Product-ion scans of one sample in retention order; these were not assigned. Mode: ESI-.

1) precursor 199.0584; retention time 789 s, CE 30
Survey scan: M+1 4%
mz <- c(56.918, 57.974, 59.078, 61.987, 118.004, 131.010)
rel_int <- c(0.02, 0.03, 0.01, 1.00, 0.03, 0.02)

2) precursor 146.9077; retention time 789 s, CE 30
mz <- c(57.974, 61.987, 80.964, 81.952, 104.025, 146.908)
rel_int <- c(0.06, 1.00, 0.02, 0.01, 0.01, 0.04)

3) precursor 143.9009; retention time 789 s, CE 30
mz <- c(79.956, 80.964, 80.995, 143.901)
rel_int <- c(1.00, 0.03, 0.03, 0.02)

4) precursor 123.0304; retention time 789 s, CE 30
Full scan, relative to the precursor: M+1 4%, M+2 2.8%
mz <- c(64.006, 65.997, 79.956, 94.980, 95.892, 96.019)
rel_int <- c(0.04, 0.04, 0.17, 0.05, 0.03, 1.00)

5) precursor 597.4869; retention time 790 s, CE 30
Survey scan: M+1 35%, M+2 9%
mz <- c(51.914, 61.987, 152.982, 152.995, 157.825, 463.285)
rel_int <- c(0.01, 1.00, 0.02, 0.03, 0.02, 0.02)

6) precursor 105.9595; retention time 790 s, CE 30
mz <- c(65.013, 105.960)
rel_int <- c(0.13, 1.00)

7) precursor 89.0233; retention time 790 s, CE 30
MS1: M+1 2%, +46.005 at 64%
mz <- c(52.090, 52.334, 53.652, 56.495, 59.381, 60.626, 89.023)
rel_int <- c(0.04, 0.04, 0.03, 0.04, 0.04, 0.03, 1.00)

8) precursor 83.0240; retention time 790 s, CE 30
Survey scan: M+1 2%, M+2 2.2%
mz <- c(51.194, 56.473, 60.686, 63.255, 66.958, 83.024)
rel_int <- c(0.02, 0.02, 0.02, 0.02, 0.03, 1.00)

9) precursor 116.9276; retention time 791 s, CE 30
mz <- c(66.009, 90.009, 99.925, 100.925, 116.928)
rel_int <- c(0.20, 0.04, 0.28, 0.02, 1.00)

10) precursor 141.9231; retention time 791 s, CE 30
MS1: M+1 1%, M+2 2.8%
mz <- c(99.925, 100.925, 109.933, 141.923)
rel_int <- c(1.00, 0.07, 0.13, 0.08)

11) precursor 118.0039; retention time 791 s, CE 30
mz <- c(66.009, 100.925, 118.004)
rel_int <- c(1.00, 0.08, 0.14)

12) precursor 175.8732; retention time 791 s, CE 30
mz <- c(79.956, 95.916)
rel_int <- c(0.03, 1.00)

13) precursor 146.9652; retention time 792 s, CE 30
mz <- c(57.974, 61.987, 80.964)
rel_int <- c(0.08, 1.00, 0.01)

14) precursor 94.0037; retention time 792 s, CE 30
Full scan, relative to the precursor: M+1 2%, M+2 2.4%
mz <- c(60.030, 65.997, 66.009, 67.001, 79.104, 79.956, 94.004)
rel_int <- c(0.09, 0.15, 0.47, 0.14, 0.11, 0.23, 1.00)

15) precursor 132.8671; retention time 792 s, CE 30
mz <- c(56.965, 62.037, 65.013, 68.995, 79.956, 90.009, 106.004, 112.985, 115.920, 132.867)
rel_int <- c(0.02, 0.02, 0.02, 0.64, 0.03, 0.12, 0.13, 0.23, 0.35, 1.00)

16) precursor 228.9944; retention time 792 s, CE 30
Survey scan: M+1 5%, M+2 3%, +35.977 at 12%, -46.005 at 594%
mz <- c(58.921, 61.041, 61.987, 68.995, 69.103, 112.985, 119.911, 182.988, 212.112)
rel_int <- c(0.08, 0.09, 0.12, 0.18, 0.10, 1.00, 0.13, 0.21, 0.11)

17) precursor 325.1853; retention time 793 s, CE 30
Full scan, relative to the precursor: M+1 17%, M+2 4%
mz <- c(132.057, 154.042, 183.012, 325.185)
rel_int <- c(0.04, 0.05, 0.23, 1.00)

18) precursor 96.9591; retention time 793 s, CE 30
mz <- c(79.956, 96.959)
rel_int <- c(0.07, 1.00)

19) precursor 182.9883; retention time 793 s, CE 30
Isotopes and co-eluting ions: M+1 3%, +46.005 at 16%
mz <- c(68.995, 112.985)
rel_int <- c(0.58, 1.00)

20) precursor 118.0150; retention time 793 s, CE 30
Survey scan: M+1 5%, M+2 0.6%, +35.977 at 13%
mz <- c(66.009, 100.925, 118.015)
rel_int <- c(1.00, 0.07, 0.73)

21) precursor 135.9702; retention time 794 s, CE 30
mz <- c(65.013, 65.997, 66.008, 79.956, 80.964, 87.999, 93.020, 109.004, 109.941, 135.970)
rel_int <- c(0.08, 0.03, 0.07, 0.01, 0.05, 0.05, 0.08, 0.01, 1.00, 0.24)

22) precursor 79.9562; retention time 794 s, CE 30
mz <- c(79.956, 79.976)
rel_int <- c(1.00, 0.01)

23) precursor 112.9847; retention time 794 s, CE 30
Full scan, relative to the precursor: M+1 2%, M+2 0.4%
mz <- c(68.995, 79.956, 95.951, 112.985)
rel_int <- c(1.00, 0.02, 0.07, 0.04)

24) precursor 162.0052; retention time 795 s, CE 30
mz <- c(61.987, 66.009, 73.033, 115.920, 116.920, 118.015, 118.992, 125.899, 127.897, 135.030)
rel_int <- c(0.14, 0.49, 0.01, 1.00, 0.07, 0.71, 0.07, 0.02, 0.02, 0.01)

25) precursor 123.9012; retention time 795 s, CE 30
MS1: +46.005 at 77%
mz <- c(65.997, 79.956, 94.021, 94.980, 96.019, 96.959, 123.901)
rel_int <- c(0.13, 0.08, 0.03, 0.15, 0.34, 0.17, 1.00)

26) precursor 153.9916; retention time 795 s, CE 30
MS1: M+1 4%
mz <- c(66.009, 81.086, 85.003, 87.999, 96.959, 103.994, 127.025, 153.992)
rel_int <- c(0.08, 0.03, 0.53, 1.00, 0.08, 0.03, 0.82, 0.84)

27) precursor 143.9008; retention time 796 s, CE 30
mz <- c(79.956, 80.964, 80.995, 100.925, 101.923, 115.920, 143.901)
rel_int <- c(1.00, 0.02, 0.06, 0.01, 0.01, 0.01, 0.03)

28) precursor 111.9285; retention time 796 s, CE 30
mz <- c(63.961, 68.995, 79.956, 95.951, 111.929)
rel_int <- c(0.26, 1.00, 0.30, 0.10, 0.23)

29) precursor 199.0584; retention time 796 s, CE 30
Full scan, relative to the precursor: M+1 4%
mz <- c(57.974, 61.987, 109.125, 118.004, 168.881)
rel_int <- c(0.04, 1.00, 0.02, 0.04, 0.02)

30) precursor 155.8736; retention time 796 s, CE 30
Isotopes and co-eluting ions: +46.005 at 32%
mz <- c(57.974, 77.006, 79.956, 80.964, 85.003, 93.000, 96.959, 108.990, 113.925, 155.874)
rel_int <- c(1.00, 0.17, 0.05, 0.33, 0.35, 0.04, 0.06, 0.11, 0.12, 0.72)

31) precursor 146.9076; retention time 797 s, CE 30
mz <- c(57.974, 61.987, 146.908)
rel_int <- c(0.06, 1.00, 0.04)

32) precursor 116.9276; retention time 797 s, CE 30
mz <- c(66.009, 90.008, 99.925, 100.925, 116.928)
rel_int <- c(0.16, 0.03, 0.25, 0.02, 1.00)

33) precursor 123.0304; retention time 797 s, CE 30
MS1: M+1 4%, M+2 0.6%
mz <- c(65.997, 79.956, 81.052, 94.980, 94.986, 96.019)
rel_int <- c(0.04, 0.10, 0.04, 0.16, 0.05, 1.00)

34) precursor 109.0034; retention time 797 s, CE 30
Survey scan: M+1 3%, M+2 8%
mz <- c(66.008, 81.992, 99.925, 109.003)
rel_int <- c(0.40, 1.00, 0.32, 0.37)

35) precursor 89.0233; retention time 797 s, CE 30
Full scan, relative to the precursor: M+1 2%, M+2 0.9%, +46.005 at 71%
mz <- c(56.926, 65.928, 70.027, 89.023)
rel_int <- c(0.04, 0.04, 0.05, 1.00)

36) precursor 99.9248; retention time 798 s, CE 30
mz <- c(80.995, 99.925)
rel_int <- c(0.02, 1.00)

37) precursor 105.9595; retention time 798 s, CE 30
mz <- c(61.987, 65.013, 76.089, 89.996, 105.960)
rel_int <- c(0.03, 0.12, 0.02, 0.02, 1.00)

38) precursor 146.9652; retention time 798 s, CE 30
mz <- c(57.974, 61.987)
rel_int <- c(0.08, 1.00)

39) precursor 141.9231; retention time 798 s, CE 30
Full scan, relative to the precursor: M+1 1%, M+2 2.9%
mz <- c(99.925, 100.925, 109.933, 141.923)
rel_int <- c(1.00, 0.07, 0.11, 0.06)

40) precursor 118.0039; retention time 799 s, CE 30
mz <- c(66.009, 100.925, 118.004)
rel_int <- c(1.00, 0.06, 0.15)

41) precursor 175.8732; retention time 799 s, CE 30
mz <- c(79.956, 95.916)
rel_int <- c(0.04, 1.00)

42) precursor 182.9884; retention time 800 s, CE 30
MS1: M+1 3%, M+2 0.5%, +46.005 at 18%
mz <- c(68.995, 112.985)
rel_int <- c(0.60, 1.00)

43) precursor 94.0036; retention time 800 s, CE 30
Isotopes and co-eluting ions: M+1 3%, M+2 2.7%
mz <- c(52.901, 63.068, 66.008, 67.001, 68.880, 79.956, 94.004)
rel_int <- c(0.13, 0.11, 0.26, 0.21, 0.11, 0.34, 1.00)

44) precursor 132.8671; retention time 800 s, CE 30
mz <- c(65.997, 68.995, 77.013, 90.009, 106.004, 112.985, 115.003, 115.920, 132.867)
rel_int <- c(0.02, 0.72, 0.02, 0.04, 0.04, 0.22, 0.03, 0.40, 1.00)

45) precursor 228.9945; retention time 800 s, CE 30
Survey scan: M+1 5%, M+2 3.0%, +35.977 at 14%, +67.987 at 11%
mz <- c(61.987, 68.995, 112.985, 212.010)
rel_int <- c(0.12, 0.15, 1.00, 0.11)

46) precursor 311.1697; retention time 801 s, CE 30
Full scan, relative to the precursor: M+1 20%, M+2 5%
mz <- c(68.944, 108.605, 165.235, 183.012, 191.730, 311.169)
rel_int <- c(0.04, 0.05, 0.10, 0.32, 0.05, 1.00)

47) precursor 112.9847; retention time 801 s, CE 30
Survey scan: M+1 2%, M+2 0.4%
mz <- c(68.995, 95.951, 112.984)
rel_int <- c(1.00, 0.06, 0.04)

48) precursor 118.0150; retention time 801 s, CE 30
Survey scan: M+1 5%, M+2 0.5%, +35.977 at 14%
mz <- c(66.009, 90.009, 100.925, 118.015)
rel_int <- c(1.00, 0.01, 0.06, 0.73)

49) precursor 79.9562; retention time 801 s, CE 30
mz <- c(79.956)
rel_int <- c(1.00)

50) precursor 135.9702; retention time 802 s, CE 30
mz <- c(65.013, 65.997, 66.008, 80.964, 87.999, 93.020, 105.959, 109.051, 109.941, 135.970)
rel_int <- c(0.06, 0.02, 0.05, 0.04, 0.03, 0.05, 0.01, 0.02, 1.00, 0.22)

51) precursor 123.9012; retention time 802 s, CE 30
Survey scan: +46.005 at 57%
mz <- c(65.997, 79.956, 81.927, 94.980, 96.019, 96.959, 97.023, 123.901)
rel_int <- c(0.05, 0.06, 0.02, 0.11, 0.32, 0.14, 0.02, 1.00)

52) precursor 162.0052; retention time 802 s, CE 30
mz <- c(61.987, 62.945, 66.009, 115.920, 116.920, 118.015, 118.992, 125.899, 127.897, 134.047)
rel_int <- c(0.19, 0.01, 0.54, 1.00, 0.08, 0.78, 0.08, 0.06, 0.02, 0.02)

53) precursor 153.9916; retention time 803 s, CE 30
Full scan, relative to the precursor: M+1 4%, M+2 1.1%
mz <- c(51.047, 66.009, 85.003, 87.999, 96.959, 127.025, 153.992)
rel_int <- c(0.04, 0.15, 0.66, 1.00, 0.08, 0.92, 0.80)

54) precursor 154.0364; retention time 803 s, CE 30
mz <- c(66.009, 68.995, 85.003, 87.999, 96.959, 102.030, 127.025, 154.037)
rel_int <- c(0.17, 0.06, 0.69, 1.00, 0.08, 0.04, 1.00, 0.08)

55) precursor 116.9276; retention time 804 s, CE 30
mz <- c(66.009, 90.009, 99.925, 100.925, 116.928)
rel_int <- c(0.15, 0.02, 0.29, 0.02, 1.00)

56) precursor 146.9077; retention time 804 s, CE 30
mz <- c(57.974, 61.987, 146.908)
rel_int <- c(0.06, 1.00, 0.03)

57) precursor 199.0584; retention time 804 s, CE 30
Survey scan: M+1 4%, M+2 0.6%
mz <- c(57.974, 61.987, 95.906, 103.004, 155.063, 165.203)
rel_int <- c(0.02, 1.00, 0.02, 0.02, 0.02, 0.02)

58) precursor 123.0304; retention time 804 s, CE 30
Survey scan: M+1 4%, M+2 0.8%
mz <- c(65.997, 79.956, 86.069, 94.980, 96.019, 108.148)
rel_int <- c(0.08, 0.11, 0.03, 0.06, 1.00, 0.04)

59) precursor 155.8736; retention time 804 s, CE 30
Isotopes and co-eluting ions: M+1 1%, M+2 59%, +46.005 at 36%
mz <- c(57.974, 66.009, 77.005, 80.964, 85.003, 93.001, 96.959, 108.990, 113.925, 155.874)
rel_int <- c(1.00, 0.07, 0.20, 0.30, 0.31, 0.04, 0.11, 0.06, 0.06, 0.88)

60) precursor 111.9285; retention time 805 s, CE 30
mz <- c(63.961, 68.995, 79.956, 95.951, 111.929)
rel_int <- c(0.11, 1.00, 0.15, 0.07, 0.09)

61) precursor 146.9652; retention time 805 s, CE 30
mz <- c(57.974, 61.987)
rel_int <- c(0.05, 1.00)

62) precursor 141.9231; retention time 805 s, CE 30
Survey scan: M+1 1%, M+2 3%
mz <- c(99.925, 100.925, 109.933, 141.923)
rel_int <- c(1.00, 0.06, 0.10, 0.08)

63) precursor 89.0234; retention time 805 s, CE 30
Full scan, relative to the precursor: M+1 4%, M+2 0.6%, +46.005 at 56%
mz <- c(50.219, 52.272, 57.667, 70.197, 70.719, 89.023)
rel_int <- c(0.04, 0.04, 0.04, 0.04, 0.04, 1.00)

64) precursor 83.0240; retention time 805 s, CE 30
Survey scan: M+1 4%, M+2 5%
mz <- c(66.958, 68.132, 75.640, 83.024)
rel_int <- c(0.04, 0.02, 0.02, 1.00)

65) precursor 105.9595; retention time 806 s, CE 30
mz <- c(65.013, 75.011, 105.959)
rel_int <- c(0.12, 0.02, 1.00)

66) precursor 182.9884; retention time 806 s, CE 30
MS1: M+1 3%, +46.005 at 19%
mz <- c(68.995, 112.985)
rel_int <- c(0.60, 1.00)

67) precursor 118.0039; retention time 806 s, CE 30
mz <- c(66.009, 100.925, 118.004)
rel_int <- c(1.00, 0.07, 0.14)

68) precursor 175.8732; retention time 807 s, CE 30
mz <- c(79.956, 95.916)
rel_int <- c(0.03, 1.00)

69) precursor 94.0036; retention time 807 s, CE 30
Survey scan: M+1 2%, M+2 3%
mz <- c(53.998, 66.008, 67.000, 79.956, 94.004)
rel_int <- c(0.12, 0.32, 0.30, 0.25, 1.00)

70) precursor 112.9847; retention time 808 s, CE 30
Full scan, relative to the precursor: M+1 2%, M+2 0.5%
mz <- c(68.995, 95.951, 112.985)
rel_int <- c(1.00, 0.05, 0.03)

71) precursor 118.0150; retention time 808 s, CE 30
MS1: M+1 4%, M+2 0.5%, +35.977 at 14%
mz <- c(66.009, 100.925, 101.923, 118.015)
rel_int <- c(1.00, 0.07, 0.01, 0.80)

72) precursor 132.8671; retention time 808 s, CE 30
mz <- c(68.995, 77.013, 90.009, 106.004, 112.985, 115.920, 132.867)
rel_int <- c(0.70, 0.04, 0.05, 0.06, 0.22, 0.45, 1.00)

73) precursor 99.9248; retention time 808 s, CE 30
mz <- c(51.025, 69.024, 80.994, 99.925)
rel_int <- c(0.01, 0.01, 0.02, 1.00)

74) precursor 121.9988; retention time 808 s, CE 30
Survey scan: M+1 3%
mz <- c(54.076, 61.987, 79.956, 96.019, 103.034, 107.142, 110.879, 112.887, 115.077)
rel_int <- c(0.06, 0.66, 0.08, 1.00, 0.07, 0.07, 0.07, 0.08, 0.07)

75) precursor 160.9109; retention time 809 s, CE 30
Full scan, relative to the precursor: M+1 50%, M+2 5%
mz <- c(66.009, 90.009, 115.920, 116.920, 116.928, 117.918, 118.015, 123.901, 125.899, 160.911)
rel_int <- c(0.31, 0.12, 0.82, 0.12, 0.09, 0.12, 0.48, 0.09, 0.19, 1.00)

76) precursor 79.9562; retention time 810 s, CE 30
mz <- c(79.956)
rel_int <- c(1.00)

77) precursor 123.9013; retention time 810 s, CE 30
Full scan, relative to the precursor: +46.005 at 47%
mz <- c(64.005, 65.997, 79.956, 94.980, 96.019, 96.959, 106.980, 123.901)
rel_int <- c(0.02, 0.09, 0.05, 0.09, 0.28, 0.14, 0.02, 1.00)

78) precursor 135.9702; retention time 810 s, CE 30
mz <- c(65.013, 65.997, 66.009, 80.964, 87.999, 93.020, 109.003, 109.051, 109.941, 135.970)
rel_int <- c(0.08, 0.01, 0.07, 0.04, 0.03, 0.07, 0.01, 0.03, 1.00, 0.23)

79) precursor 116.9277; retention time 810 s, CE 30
mz <- c(66.009, 90.009, 99.925, 100.925, 116.928)
rel_int <- c(0.17, 0.03, 0.24, 0.03, 1.00)

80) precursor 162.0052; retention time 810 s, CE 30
mz <- c(61.987, 66.009, 109.100, 115.920, 116.920, 118.015, 118.992, 125.899)
rel_int <- c(0.16, 0.49, 0.01, 1.00, 0.07, 0.68, 0.05, 0.03)

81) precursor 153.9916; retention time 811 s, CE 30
mz <- c(66.009, 85.003, 87.999, 96.959, 102.030, 127.025, 153.992)
rel_int <- c(0.08, 0.73, 0.97, 0.08, 0.06, 1.00, 0.94)

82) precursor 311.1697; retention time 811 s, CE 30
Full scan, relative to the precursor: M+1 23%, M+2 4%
mz <- c(61.901, 66.044, 72.056, 183.012, 311.170)
rel_int <- c(0.03, 0.03, 0.04, 0.24, 1.00)

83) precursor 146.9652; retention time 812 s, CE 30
mz <- c(57.974, 61.987)
rel_int <- c(0.04, 1.00)

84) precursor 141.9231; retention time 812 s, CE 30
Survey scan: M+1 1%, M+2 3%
mz <- c(99.925, 100.925, 109.933, 141.923)
rel_int <- c(1.00, 0.06, 0.11, 0.07)

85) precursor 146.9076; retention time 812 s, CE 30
mz <- c(57.974, 61.987, 146.908)
rel_int <- c(0.07, 1.00, 0.04)

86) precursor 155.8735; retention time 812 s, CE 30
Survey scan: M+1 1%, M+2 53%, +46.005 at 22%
mz <- c(57.974, 66.009, 77.005, 80.964, 85.003, 93.000, 96.959, 108.990, 113.925, 155.874)
rel_int <- c(1.00, 0.05, 0.21, 0.35, 0.35, 0.11, 0.04, 0.05, 0.12, 0.75)

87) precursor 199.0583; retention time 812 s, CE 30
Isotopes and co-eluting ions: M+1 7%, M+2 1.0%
mz <- c(57.388, 57.974, 61.987, 63.407, 80.523, 110.534, 118.004, 165.224, 165.309)
rel_int <- c(0.01, 0.02, 1.00, 0.01, 0.01, 0.02, 0.03, 0.03, 0.01)

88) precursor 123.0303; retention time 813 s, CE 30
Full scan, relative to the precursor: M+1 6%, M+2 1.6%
mz <- c(51.894, 64.006, 65.997, 71.042, 79.956, 94.980, 96.019, 106.095)
rel_int <- c(0.03, 0.05, 0.08, 0.04, 0.16, 0.06, 1.00, 0.04)

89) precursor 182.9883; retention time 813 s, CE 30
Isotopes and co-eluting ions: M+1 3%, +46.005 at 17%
mz <- c(68.995, 112.985)
rel_int <- c(0.60, 1.00)

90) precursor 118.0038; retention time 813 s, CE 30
mz <- c(66.009, 100.925, 101.923, 118.004)
rel_int <- c(1.00, 0.07, 0.01, 0.17)

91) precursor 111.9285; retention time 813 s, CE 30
mz <- c(63.961, 68.995, 79.956, 95.951, 111.929)
rel_int <- c(0.10, 1.00, 0.13, 0.07, 0.09)

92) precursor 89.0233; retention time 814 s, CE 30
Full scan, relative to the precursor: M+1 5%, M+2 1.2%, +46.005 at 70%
mz <- c(78.869, 84.972, 85.485, 86.881, 89.023)
rel_int <- c(0.04, 0.04, 0.05, 0.05, 1.00)

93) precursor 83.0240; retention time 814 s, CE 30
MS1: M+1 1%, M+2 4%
mz <- c(50.934, 66.958, 68.980, 83.024)
rel_int <- c(0.02, 0.05, 0.02, 1.00)

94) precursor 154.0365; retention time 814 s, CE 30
mz <- c(66.008, 68.995, 83.114, 85.003, 86.007, 87.999, 96.959, 103.995, 127.025, 154.037)
rel_int <- c(0.07, 0.05, 0.03, 0.63, 0.03, 1.00, 0.16, 0.07, 0.94, 0.06)

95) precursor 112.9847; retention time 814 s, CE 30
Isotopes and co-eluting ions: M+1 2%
mz <- c(68.995, 95.951, 112.985)
rel_int <- c(1.00, 0.05, 0.04)

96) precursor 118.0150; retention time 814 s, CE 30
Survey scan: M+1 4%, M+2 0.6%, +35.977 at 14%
mz <- c(66.009, 100.925, 101.924, 118.015)
rel_int <- c(1.00, 0.06, 0.01, 0.77)

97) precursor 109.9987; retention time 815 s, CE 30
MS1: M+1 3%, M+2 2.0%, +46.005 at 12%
mz <- c(65.997, 66.009, 87.935, 99.925, 109.999)
rel_int <- c(0.02, 0.03, 0.02, 0.05, 1.00)

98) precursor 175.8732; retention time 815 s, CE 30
mz <- c(79.956, 80.964, 85.910, 95.916, 112.936)
rel_int <- c(0.04, 0.01, 0.01, 1.00, 0.01)

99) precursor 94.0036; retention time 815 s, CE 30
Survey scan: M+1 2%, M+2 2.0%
mz <- c(65.936, 66.008, 79.956, 94.004)
rel_int <- c(0.10, 0.13, 0.30, 1.00)

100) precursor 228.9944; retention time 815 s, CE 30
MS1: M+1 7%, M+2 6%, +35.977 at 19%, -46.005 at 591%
mz <- c(68.995, 95.019, 112.985, 126.954, 167.110, 182.188, 183.167)
rel_int <- c(0.50, 0.12, 1.00, 0.11, 0.13, 0.12, 0.14)

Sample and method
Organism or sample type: Homo sapiens
Mass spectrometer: Thermo Q Exactive Orbitrap
Sample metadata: time: 24 h; strain: 5637 bladder cancer cell line; material: cultured cells; method: negative mode, reversed phase; treatment: normoxia (control); sample source: 5637 cells
Project: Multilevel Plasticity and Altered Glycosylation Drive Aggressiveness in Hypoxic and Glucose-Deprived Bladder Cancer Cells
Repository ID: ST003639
